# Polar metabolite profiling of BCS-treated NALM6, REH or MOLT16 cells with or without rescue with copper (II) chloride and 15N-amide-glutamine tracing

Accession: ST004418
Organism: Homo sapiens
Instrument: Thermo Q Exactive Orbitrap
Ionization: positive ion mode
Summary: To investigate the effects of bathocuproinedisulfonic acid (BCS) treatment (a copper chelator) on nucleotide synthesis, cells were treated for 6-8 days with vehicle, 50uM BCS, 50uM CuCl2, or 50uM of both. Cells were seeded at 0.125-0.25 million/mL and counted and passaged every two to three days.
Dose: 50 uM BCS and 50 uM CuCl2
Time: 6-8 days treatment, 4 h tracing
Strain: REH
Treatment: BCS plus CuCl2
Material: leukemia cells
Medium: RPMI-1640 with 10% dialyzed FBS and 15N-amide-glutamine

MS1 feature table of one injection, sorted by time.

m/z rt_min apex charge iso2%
229.070 2.80 1.3e5 - -
227.066 2.83 8.2e5 - -
225.087 2.83 2.1e5 - -
299.086 2.83 1.9e5 - -
388.056 2.83 1.5e5 - -
208.155 2.85 1.2e5 - -
196.017 2.85 1.0e5 - -
124.092 2.88 2.8e5 - -
337.102 2.88 1.8e5 - -
234.077 2.88 1.1e5 - -
355.004 2.88 1.0e5 - -
732.585 2.88 8.9e4 - -
201.087 2.90 8.7e5 - -
256.092 2.90 8.2e5 1 -
417.020 2.90 7.9e5 1 -
76.039 2.90 4.8e5 - -
173.201 2.90 1.7e5 - -
118.050 2.90 1.5e5 - -
141.085 2.90 1.4e5 - -
164.067 2.90 1.2e5 - -
199.119 2.90 1.2e5 - -
223.119 2.90 1.2e5 - -
139.062 2.90 1.0e5 - -
664.456 2.90 9.3e4 - -
184.061 2.90 9.2e4 - -
278.074 2.90 8.7e4 - -
554.105 2.93 4.0e5 - -
153.066 2.93 2.0e5 - -
134.081 2.93 1.9e5 - -
475.073 2.93 1.5e5 - -
324.063 2.93 1.3e5 - -
100.087 2.93 1.2e5 - -
150.066 2.93 1.1e5 - -
116.071 2.93 1.0e5 - -
72.044 2.93 9.6e4 - -
114.103 2.93 9.5e4 - -
278.112 2.93 9.3e4 - -
323.032 2.95 3.3e5 - -
363.024 2.95 2.4e5 - -
355.062 2.95 2.2e5 - -
194.140 2.95 1.6e5 - -
269.076 2.95 1.5e5 - -
156.113 2.95 1.4e5 - -
113.107 2.95 1.3e5 - -
194.093 2.95 1.2e5 - -
180.125 2.95 1.1e5 - -
157.061 2.95 7.9e4 - -
125.084 2.97 4.9e5 - -
99.075 2.97 3.0e5 - -
99.079 2.97 2.6e5 - -
124.083 2.97 2.4e5 - -
111.067 2.97 1.5e5 - -
182.104 2.97 1.0e5 - -
100.076 2.97 9.4e4 - -
100.039 2.97 8.1e4 - -
123.079 3.00 5.7e5 - -
139.074 3.00 1.9e5 - -
167.076 3.00 1.3e5 - -
123.041 3.00 1.2e5 - -
224.114 3.00 1.1e5 - -
352.058 3.00 8.8e4 - -
180.113 3.00 8.0e4 - -
154.990 3.02 3.0e5 - -
194.045 3.02 1.4e5 - -
358.069 3.02 1.2e5 - -
90.055 3.02 1.2e5 - -
420.318 3.02 1.1e5 - -
142.123 3.02 8.9e4 - -
181.072 3.02 7.6e4 - -
193.144 3.02 7.6e4 - -
190.098 3.05 4.6e5 - -
200.056 3.05 3.7e5 - -
396.084 3.05 2.8e5 - -
114.055 3.05 2.2e5 - -
170.118 3.05 1.9e5 - -
555.108 3.05 1.0e5 - -
332.330 3.05 7.8e4 - -
253.191 3.05 7.6e4 - -
340.112 3.07 3.0e5 - -
253.128 3.07 1.5e5 - -
184.084 3.07 1.1e5 - -
307.037 3.07 1.0e5 - -
524.097 3.07 9.7e4 - -
102.128 3.07 8.3e4 - -
270.154 3.07 8.2e4 - -
326.105 3.07 7.3e4 - -
132.066 3.10 3.0e5 - -
128.144 3.10 8.0e4 - -
271.092 3.12 3.5e5 - -
168.012 3.12 1.0e5 - -
336.325 3.12 6.9e4 - -
156.066 3.15 3.0e5 - -
139.123 3.15 1.2e5 - -
185.045 3.15 1.0e5 - -
161.165 3.15 7.7e4 - -
130.086 3.22 2.4e5 - -
304.298 3.22 2.2e5 - -
547.060 3.22 1.3e5 - -
148.097 3.22 1.0e5 - -
433.330 3.22 1.0e5 - -
266.113 3.25 1.3e5 - -
111.067 3.25 1.1e5 - -
281.139 3.25 8.5e4 - -
126.055 3.27 3.0e5 - -
500.876 3.27 7.1e4 - -
254.113 3.27 6.6e4 - -
167.101 3.30 3.4e5 - -
185.082 3.30 1.9e5 - -
200.184 3.30 1.3e5 - -
303.070 3.30 1.2e5 - -
311.086 3.30 1.0e5 - -
253.081 3.30 8.3e4 - -
224.103 3.30 7.9e4 - -
482.905 3.32 6.6e5 1 20
139.087 3.32 3.6e5 - -
498.880 3.32 2.7e5 - -
107.060 3.32 9.1e4 - -
290.240 3.32 8.0e4 - -
159.077 3.34 4.4e5 - -
329.096 3.34 2.0e5 - -
147.077 3.34 1.2e5 - -
167.154 3.34 1.0e5 - -
257.113 3.34 7.3e4 - -
478.953 3.37 7.8e5 - -
207.074 3.37 5.1e5 - -
373.123 3.37 4.2e5 - -
445.108 3.37 3.2e5 - -
243.112 3.37 2.1e5 - -
186.089 3.37 2.0e5 - -
912.845 3.37 2.0e5 - -
124.083 3.37 1.7e5 - -
297.107 3.37 1.2e5 - -
218.066 3.37 1.1e5 - -
289.065 3.37 1.1e5 - -
505.981 3.37 1.0e5 - -
442.911 3.37 9.4e4 - -
288.070 3.39 8.3e5 - -
479.944 3.39 7.8e5 - -
474.009 3.39 5.6e5 - -
911.849 3.39 1.8e5 - -
594.041 3.39 1.8e5 - -
222.098 3.39 1.5e5 - -
196.108 3.39 1.3e5 - -
224.114 3.39 1.2e5 - -
328.063 3.39 1.1e5 - -
472.914 3.39 9.8e4 - -
241.071 3.39 9.7e4 - -
271.044 3.39 8.1e4 - -
142.050 3.42 3.8e5 - -
121.040 3.42 2.0e5 - -
200.103 3.42 1.2e5 - -
152.071 3.44 3.0e5 - -
124.040 3.44 1.7e5 - -
532.015 3.44 1.4e5 - -
244.081 3.44 1.1e5 - -
178.159 3.44 1.0e5 - -
100.039 3.47 2.3e5 - -
289.073 3.47 1.4e5 - -
116.071 3.47 1.2e5 - -
114.068 3.47 1.2e5 - -
193.078 3.47 1.2e5 - -
120.056 3.47 9.6e4 - -
900.855 3.47 9.2e4 - -
476.005 3.47 8.5e4 - -
114.103 3.47 8.0e4 - -
239.175 3.49 2.2e5 - -
459.993 3.49 1.6e5 - -
323.103 3.49 1.4e5 - -
433.330 3.49 1.1e5 - -
131.034 3.52 8.4e5 - -
667.009 3.52 3.1e5 - -
135.067 3.52 1.6e5 - -
480.948 3.52 1.4e5 - -
234.134 3.52 1.3e5 - -
169.061 3.52 1.2e5 - -
256.175 3.52 1.1e5 - -
187.072 3.52 9.4e4 - -
127.087 3.54 6.4e5 - -
144.066 3.54 2.2e5 - -
206.066 3.54 2.2e5 - -
150.055 3.54 2.1e5 - -
444.379 3.54 1.7e5 - -
115.039 3.54 1.5e5 - -
182.066 3.54 1.3e5 - -
209.154 3.54 1.0e5 - -
816.638 3.54 7.8e4 - -
910.847 3.56 4.7e5 - -
905.891 3.56 4.1e5 1 45
235.007 3.56 3.2e5 - -
118.123 3.56 2.4e5 - -
316.065 3.56 2.0e5 - -
599.057 3.56 1.4e5 - -
281.139 3.56 1.2e5 - -
768.981 3.56 1.1e5 - -
704.574 3.56 1.1e5 - -
770.597 3.56 1.0e5 - -
270.096 3.56 1.0e5 - -
97.102 3.56 9.4e4 - -
506.257 3.56 8.3e4 - -
174.076 3.59 4.8e5 - -
